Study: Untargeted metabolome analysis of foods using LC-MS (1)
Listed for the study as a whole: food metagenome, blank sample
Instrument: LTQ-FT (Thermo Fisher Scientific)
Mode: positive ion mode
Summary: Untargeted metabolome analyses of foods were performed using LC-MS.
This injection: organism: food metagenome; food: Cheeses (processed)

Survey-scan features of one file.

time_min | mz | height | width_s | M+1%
95.11 | 414.358 | 2.3e4 | 23 | -
95.17 | 546.401 | 2.4e5 | 41 | 32
95.17 | 529.375 | 4.6e4 | 41 | 25
95.23 | 560.417 | 3.4e4 | 41 | -
95.29 | 687.543 | 2.4e4 | 25 | -
95.29 | 1033.802 | 2.0e4 | 92 | -
95.29 | 761.513 | 1.8e4 | 56 | -
95.35 | 764.520 | 1.6e5 | 29 | 36
95.35 | 780.557 | 1.1e5 | 44 | 51
95.35 | 756.556 | 6.2e4 | 79 | 43
95.35 | 997.795 | 5.4e4 | 29 | -
95.35 | 753.525 | 3.9e4 | 48 | -
95.35 | 790.563 | 3.5e4 | 33 | -
95.35 | 750.202 | 3.3e4 | 48 | 74
95.35 | 551.354 | 2.8e4 | 14 | -
95.35 | 612.643 | 2.7e4 | 67 | -
95.35 | 742.225 | 2.7e4 | 37 | 41
95.35 | 516.971 | 2.5e4 | 168 | -
95.35 | 774.565 | 2.3e4 | 52 | -
95.35 | 507.328 | 2.2e4 | 37 | -
95.35 | 742.809 | 2.0e4 | 342 | 80
95.35 | 627.538 | 1.8e4 | 25 | -
95.41 | 301.274 | 9.4e5 | 29 | 19
95.41 | 324.290 | 5.3e5 | 29 | 23
95.41 | 650.476 | 1.7e5 | 37 | 41
95.41 | 1054.829 | 1.6e5 | 29 | 68
95.41 | 701.561 | 1.6e5 | 37 | 42
95.41 | 697.527 | 1.4e5 | 29 | 44
95.41 | 738.505 | 1.3e5 | 29 | 44
95.41 | 1458.060 | 1.3e5 | 428 | 91
95.41 | 1028.811 | 1.2e5 | 29 | 73
95.41 | 601.543 | 1.2e5 | 22 | 37
95.41 | 689.561 | 1.1e5 | 37 | -
95.41 | 265.253 | 7.8e4 | 29 | -
95.41 | 964.824 | 3.7e4 | 52 | -
95.41 | 742.336 | 3.4e4 | 354 | -
95.41 | 742.757 | 3.2e4 | 102 | -
95.41 | 1461.064 | 3.0e4 | 136 | -
95.41 | 692.520 | 2.9e4 | 71 | -
95.41 | 700.531 | 2.8e4 | 56 | -
95.41 | 609.528 | 2.8e4 | 33 | -
95.41 | 479.262 | 2.8e4 | 22 | -
95.41 | 740.523 | 2.6e4 | 22 | -
95.41 | 743.368 | 2.5e4 | 331 | -
95.41 | 770.572 | 2.5e4 | 25 | -
95.41 | 560.318 | 2.5e4 | 56 | -
95.41 | 755.543 | 2.3e4 | 48 | -
95.41 | 673.215 | 2.0e4 | 44 | -
95.41 | 751.558 | 1.8e4 | 33 | -
95.41 | 1042.803 | 1.7e4 | 18 | -
95.47 | 661.531 | 7.4e4 | 45 | 36
95.47 | 474.307 | 4.6e4 | 25 | -
95.47 | 843.094 | 4.4e4 | 44 | -
95.47 | 794.496 | 3.6e4 | 40 | 61
95.47 | 562.950 | 3.3e4 | 71 | -
95.47 | 1086.819 | 3.0e4 | 18 | -
95.47 | 519.209 | 2.8e4 | 52 | -
95.47 | 747.088 | 2.2e4 | 41 | -
95.47 | 561.189 | 2.2e4 | 37 | -
95.47 | 716.355 | 1.9e4 | 157 | 108
95.47 | 742.121 | 1.8e4 | 44 | -
95.47 | 148.512 | 1.8e4 | 252 | -
95.53 | 820.516 | 5.6e4 | 40 | 52
95.53 | 485.348 | 3.3e4 | 44 | -
95.53 | 687.553 | 2.5e4 | 19 | -
95.53 | 742.277 | 2.1e4 | 44 | -
95.53 | 575.504 | 2.0e4 | 180 | -
95.53 | 664.500 | 1.9e4 | 30 | -
95.59 | 502.374 | 1.3e5 | 44 | 30
95.59 | 516.391 | 2.8e4 | 30 | -
95.59 | 959.672 | 2.3e4 | 30 | -
95.59 | 868.604 | 2.1e4 | 34 | -
95.59 | 1434.053 | 1.9e4 | 26 | -
95.66 | 654.457 | 4.7e4 | 19 | 57
95.66 | 962.240 | 2.1e4 | 144 | -
95.66 | 657.460 | 1.9e4 | 15 | -
95.66 | 472.363 | 1.8e4 | 34 | -
95.73 | 439.247 | 6.2e4 | 19 | -
95.73 | 720.542 | 2.4e4 | 148 | -
95.73 | 441.243 | 2.2e4 | 33 | -
95.79 | 535.837 | 2.2e4 | 25 | -
95.79 | 748.637 | 1.8e4 | 167 | -
95.79 | 441.320 | 1.7e4 | 41 | -
95.84 | 458.348 | 6.1e4 | 38 | 25
95.84 | 824.575 | 2.4e4 | 48 | -
95.91 | 274.159 | 3.0e4 | 25 | -
95.97 | 414.322 | 2.3e4 | 33 | -
96.10 | 1432.051 | 4.4e4 | 56 | -
96.15 | 485.216 | 2.4e4 | 26 | -
96.15 | 1040.643 | 1.7e4 | 26 | -
96.28 | 480.259 | 1.4e5 | 32 | 29
96.28 | 463.233 | 6.3e4 | 28 | 29
96.28 | 494.275 | 3.6e4 | 29 | -
96.28 | 1486.075 | 2.8e4 | 40 | -
96.40 | 562.070 | 2.0e4 | 47 | -
96.40 | 787.530 | 1.9e4 | 52 | -
96.46 | 996.606 | 4.5e4 | 44 | 66
96.46 | 1029.825 | 2.0e4 | 37 | -
96.52 | 227.201 | 6.1e5 | 29 | 16
96.52 | 268.227 | 2.8e5 | 29 | 20
